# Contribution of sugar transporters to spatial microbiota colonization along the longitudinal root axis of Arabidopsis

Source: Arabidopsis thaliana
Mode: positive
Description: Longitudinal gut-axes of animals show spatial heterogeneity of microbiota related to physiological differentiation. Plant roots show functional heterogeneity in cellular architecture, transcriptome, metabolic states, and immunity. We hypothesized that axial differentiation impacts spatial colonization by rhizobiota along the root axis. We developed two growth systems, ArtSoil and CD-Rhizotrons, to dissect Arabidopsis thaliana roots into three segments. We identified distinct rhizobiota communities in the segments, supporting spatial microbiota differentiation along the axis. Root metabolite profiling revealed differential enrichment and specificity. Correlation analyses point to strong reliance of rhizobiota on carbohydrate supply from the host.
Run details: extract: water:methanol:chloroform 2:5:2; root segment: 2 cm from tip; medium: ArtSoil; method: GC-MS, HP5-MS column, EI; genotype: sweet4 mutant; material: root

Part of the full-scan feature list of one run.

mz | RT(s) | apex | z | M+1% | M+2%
115.0 | 1023 | 6.1e3 | - | - | -
87.0 | 1023 | 5.4e3 | - | - | -
86.0 | 1023 | 4.7e3 | - | - | -
110.0 | 1023 | 3.7e3 | - | - | -
139.1 | 1023 | 3.4e3 | - | - | -
100.0 | 1023 | 3.2e3 | - | - | -
153.1 | 1023 | 3.1e3 | - | - | -
216.1 | 1023 | 3.1e3 | - | - | -
312.2 | 1023 | 2.9e3 | - | - | -
88.0 | 1023 | 2.7e3 | - | - | -
106.0 | 1023 | 2.6e3 | - | - | -
237.2 | 1023 | 2.1e3 | - | - | -
266.2 | 1023 | 1.8e3 | - | - | -
114.0 | 1023 | 1.7e3 | - | - | -
151.0 | 1023 | 1.5e3 | - | - | -
265.2 | 1023 | 1.5e3 | - | - | -
152.0 | 1023 | 1.4e3 | - | - | -
138.0 | 1023 | 1.2e3 | - | - | -
188.1 | 1023 | 1.1e4 | - | - | -
135.1 | 1023 | 9.4e3 | 1 | 18 | 23
327.2 | 1023 | 9.3e3 | 1 | 33 | -
121.1 | 1023 | 8.4e3 | - | - | -
255.1 | 1023 | 8.3e3 | 1 | 26 | -
154.1 | 1023 | 6.7e3 | - | - | -
285.2 | 1023 | 6.1e3 | 1 | 31 | 14
283.2 | 1023 | 5.8e3 | 1 | 26 | -
355.3 | 1023 | 5.7e3 | - | - | -
269.1 | 1023 | 5.4e3 | - | - | -
244.1 | 1023 | 5.1e3 | - | - | -
339.3 | 1023 | 4.9e3 | - | - | -
113.1 | 1023 | 4.2e3 | - | - | -
210.1 | 1023 | 4.0e3 | - | - | -
168.1 | 1023 | 3.5e3 | - | - | -
140.1 | 1023 | 3.1e3 | - | - | -
167.1 | 1023 | 3.0e3 | - | - | -
141.0 | 1023 | 2.8e3 | - | - | -
200.1 | 1023 | 2.3e3 | - | - | -
94.0 | 1023 | 2.1e3 | - | - | -
175.0 | 1023 | 2.0e3 | - | - | -
177.0 | 1023 | 1.8e3 | - | - | -
